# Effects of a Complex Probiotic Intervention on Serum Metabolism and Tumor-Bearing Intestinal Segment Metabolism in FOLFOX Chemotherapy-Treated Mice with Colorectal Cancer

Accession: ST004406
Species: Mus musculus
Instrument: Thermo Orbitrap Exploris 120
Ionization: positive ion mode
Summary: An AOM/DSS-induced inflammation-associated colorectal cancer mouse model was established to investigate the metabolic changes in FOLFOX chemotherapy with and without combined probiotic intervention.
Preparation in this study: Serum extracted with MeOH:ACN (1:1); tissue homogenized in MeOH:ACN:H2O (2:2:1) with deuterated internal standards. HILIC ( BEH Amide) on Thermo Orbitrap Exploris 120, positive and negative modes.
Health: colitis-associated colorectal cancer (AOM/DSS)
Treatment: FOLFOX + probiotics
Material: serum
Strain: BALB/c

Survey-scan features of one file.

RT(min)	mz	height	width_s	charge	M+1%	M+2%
2.38	316.212	1.0e5	7	-	-	-
2.38	174.066	9.9e4	27	-	-	-
2.38	139.098	9.7e4	5	-	-	-
2.38	537.120	8.8e4	10	-	-	-
2.38	412.216	8.0e4	3	-	-	-
2.38	412.267	6.6e4	8	-	-	-
2.38	376.143	6.5e4	3	-	-	-
2.38	156.102	5.6e4	5	-	-	-
2.38	107.967	5.0e4	26	-	-	-
2.38	186.076	4.8e4	12	-	-	-
2.39	263.139	1.1e5	3	-	-	-
2.39	414.231	9.4e4	3	-	-	-
2.39	222.098	5.6e4	9	-	-	-
2.41	280.155	1.9e6	3	1	16	-
2.41	204.087	1.6e5	9	-	-	-
2.41	290.179	1.5e5	3	-	-	-
2.41	332.243	1.1e5	2	-	-	-
2.41	248.103	6.0e4	7	-	-	-
2.42	244.079	5.7e5	9	1	10	-
2.42	192.113	5.4e5	5	1	10	-
2.42	176.147	2.0e5	3	-	-	-
2.42	158.154	1.4e5	23	-	-	-
2.42	191.095	1.1e5	5	-	-	-
2.42	210.074	8.8e4	3	-	-	-
2.42	104.992	7.5e4	18	-	-	-
2.42	154.061	6.5e4	3	-	-	-
2.42	223.118	6.0e4	3	-	-	-
2.43	175.087	6.6e5	5	1	12	-
2.43	388.216	4.2e5	4	1	23	-
2.43	172.063	3.4e5	5	-	-	-
2.43	326.146	1.8e5	4	-	-	-
2.43	259.069	1.6e5	12	-	-	-
2.43	188.092	1.3e5	4	-	-	-
2.43	495.297	9.2e4	5	-	-	-
2.43	155.061	8.1e4	5	-	-	-
2.43	85.029	6.4e4	6	-	-	-
2.43	217.107	5.5e4	28	-	-	-
2.43	187.097	5.2e4	4	-	-	-
2.43	279.039	5.1e4	5	-	-	-
2.43	323.040	4.2e4	13	-	-	-
2.45	374.254	6.1e5	3	1	23	-
2.45	184.073	3.2e5	12	-	-	-
2.45	263.176	1.6e5	11	-	-	-
2.45	364.854	1.1e5	3	-	-	-
2.45	224.113	7.6e4	3	-	-	-
2.45	226.082	6.2e4	4	-	-	-
2.45	111.051	6.2e4	17	-	-	-
2.45	262.069	5.8e4	3	-	-	-
2.45	583.256	5.7e4	5	-	-	-
2.45	205.983	4.6e4	9	-	-	-
2.45	113.060	4.3e4	23	-	-	-
2.46	319.165	2.7e5	3	-	-	-
2.46	238.094	1.8e5	5	-	-	-
2.46	151.087	1.6e5	14	-	-	-
2.46	408.182	1.4e5	4	-	-	-
2.46	276.050	9.1e4	4	-	-	-
2.46	538.126	8.5e4	9	-	-	-
2.46	105.066	6.0e4	24	-	-	-
2.46	260.076	5.7e4	4	-	-	-
2.46	500.180	5.1e4	14	-	-	-
2.46	239.149	5.0e4	39	-	-	-
2.46	266.173	4.5e4	26	-	-	-
2.46	160.097	4.2e4	3	-	-	-
2.47	361.274	2.7e6	3	1	25	-
2.47	621.304	2.1e6	3	1	34	-
2.47	603.293	1.2e6	3	-	-	-
2.47	638.331	9.6e5	3	-	-	-
2.47	83.060	8.3e5	33	-	-	-
2.47	386.200	7.3e5	4	1	22	-
2.47	643.286	5.2e5	2	-	-	-
2.47	90.091	3.2e5	34	-	-	-
2.47	70.065	2.2e5	33	-	-	-
2.47	138.078	8.8e4	30	-	-	-
2.47	118.123	7.8e4	5	-	-	-
2.47	111.060	7.5e4	23	-	-	-
2.47	144.113	5.7e4	13	-	-	-
2.47	311.208	5.0e4	11	-	-	-
2.47	198.051	4.8e4	9	-	-	-
2.48	304.212	2.1e6	3	1	14	-
2.48	204.123	4.7e5	3	-	-	-
2.48	187.048	1.3e5	18	-	-	-
2.48	144.102	1.1e5	8	-	-	-
2.48	326.218	9.1e4	3	-	-	-
2.48	168.052	6.8e4	3	-	-	-
2.48	429.211	4.9e4	23	-	-	-
2.48	250.178	4.4e4	18	-	-	-
2.50	111.059	6.8e4	25	-	-	-
2.50	120.102	4.1e4	6	-	-	-
2.51	166.061	8.9e4	7	-	-	-
2.51	146.981	8.5e4	11	-	-	-
2.52	132.102	2.3e6	4	1	6	-
2.52	300.181	2.9e5	3	-	-	-
2.52	225.207	6.6e4	30	-	-	-
2.52	112.052	5.4e4	11	-	-	-
2.54	227.086	4.5e5	3	-	-	-
2.54	243.060	4.3e5	3	-	-	-
2.54	645.302	3.8e5	5	-	-	-
2.54	144.982	1.6e5	22	-	-	-
2.54	362.200	1.5e5	2	-	-	-
2.54	282.191	1.4e5	5	-	-	-
2.54	98.071	1.3e5	23	-	-	-
2.54	182.093	1.2e5	5	-	-	-
2.54	139.062	9.1e4	23	-	-	-
2.54	166.107	6.5e4	4	-	-	-
2.54	142.086	5.4e4	14	-	-	-
2.55	643.286	2.3e6	3	-	-	-
2.55	659.258	1.8e6	3	-	-	-
2.55	361.274	1.4e6	3	-	-	-
2.55	220.108	9.9e5	4	1	11	-
2.55	563.337	8.6e5	3	-	-	-
2.55	122.081	6.2e5	10	-	-	-
2.55	89.035	5.9e5	5	-	-	-
2.55	110.071	5.7e5	25	-	-	-
2.55	244.154	4.9e5	4	-	-	-
2.55	191.086	4.1e5	3	-	-	-
2.55	165.066	3.3e5	23	-	-	-
2.55	237.098	3.1e5	4	-	-	-
2.55	104.071	2.7e5	33	-	-	-
2.55	136.062	2.6e5	23	-	-	-
2.55	107.049	2.5e5	33	-	-	-
2.55	256.097	2.3e5	4	1	28	-
2.55	163.050	2.1e5	25	-	-	-
2.55	113.071	1.7e5	31	-	-	-
2.55	315.109	1.4e5	4	-	-	-
2.55	130.050	1.3e5	4	-	-	-
2.55	229.155	1.2e5	11	-	-	-
2.55	402.098	1.1e5	5	-	-	-
2.55	398.140	1.0e5	3	-	-	-
2.55	82.053	9.4e4	22	-	-	-
2.55	193.097	8.0e4	8	-	-	-
2.55	127.050	7.8e4	30	-	-	-
2.55	198.124	7.2e4	30	-	-	-
2.55	148.039	7.0e4	25	-	-	-
2.55	386.124	5.8e4	6	-	-	-
2.55	124.051	5.8e4	21	-	-	-
2.55	282.222	5.5e4	39	-	-	-
2.55	580.357	5.4e4	4	-	-	-
2.55	207.077	5.2e4	9	-	-	-
2.55	216.134	5.0e4	21	-	-	-
2.55	198.113	4.9e4	7	-	-	-
2.55	156.077	4.9e4	21	-	-	-
2.55	252.207	4.7e4	12	-	-	-
2.55	234.087	4.6e4	9	-	-	-
2.55	188.176	4.5e4	23	-	-	-
2.55	506.278	4.4e4	21	-	-	-
2.55	211.108	4.3e4	7	-	-	-
2.55	211.012	4.2e4	3	-	-	-
2.55	200.005	4.1e4	14	-	-	-
2.56	583.325	3.0e6	3	1	30	-
2.56	601.335	1.6e6	3	1	30	-
2.56	360.184	7.2e5	3	1	20	-
2.56	86.097	5.6e5	4	-	-	-
2.56	112.059	5.3e5	19	-	-	-
2.56	238.165	5.0e5	3	-	-	-
2.56	127.098	4.8e5	15	-	-	-
2.56	129.066	4.7e5	24	1	7	-
2.56	74.071	4.3e5	4	-	-	-
2.56	89.071	2.4e5	13	-	-	-
2.56	87.055	2.2e5	32	-	-	-
2.56	205.061	1.7e5	4	-	-	-
2.56	382.166	1.1e5	2	-	-	-
2.56	121.065	1.1e5	9	-	-	-
2.56	84.081	9.3e4	24	-	-	-
2.56	106.086	9.2e4	23	-	-	-
2.56	103.087	8.0e4	14	-	-	-
2.56	141.139	7.6e4	28	-	-	-
2.56	168.077	7.5e4	11	-	-	-
2.56	246.134	7.0e4	18	-	-	-
2.56	155.129	6.1e4	26	-	-	-
2.56	115.087	5.9e4	27	-	-	-
2.56	159.113	5.8e4	17	-	-	-
2.56	138.091	5.7e4	14	-	-	-
2.56	177.981	5.7e4	13	-	-	-
2.56	141.102	5.3e4	28	-	-	-
2.56	117.102	5.0e4	22	-	-	-
2.56	249.160	4.5e4	12	-	-	-
2.56	96.056	4.4e4	18	-	-	-
2.57	192.102	6.0e5	3	-	-	-
2.57	194.139	5.8e5	3	-	-	-
2.57	284.099	4.5e5	4	-	-	-
2.57	158.118	3.0e5	2	-	-	-
2.57	231.091	1.9e5	4	-	-	-
2.57	152.057	1.6e5	4	-	-	-
2.59	322.055	2.8e6	3	1	9	6
2.59	579.293	2.0e6	3	1	29	-
2.59	140.002	1.8e6	18	-	-	-
2.59	597.304	1.1e6	3	-	-	-
2.59	307.044	9.9e5	4	-	-	-
2.59	306.081	7.3e5	4	1	10	-
2.59	304.044	7.1e5	3	1	13	-
2.59	619.286	3.7e5	3	-	-	-
2.59	175.119	3.3e5	3	-	-	-
2.59	375.099	2.4e5	5	-	-	-
2.59	191.081	1.8e5	4	-	-	-
2.59	337.274	1.6e5	2	-	-	-
2.59	359.125	1.6e5	5	-	-	-
2.59	305.028	1.5e5	3	-	-	-
2.59	288.071	1.5e5	4	-	-	-
2.59	302.064	1.3e5	4	-	-	-
2.59	114.055	1.1e5	4	-	-	-
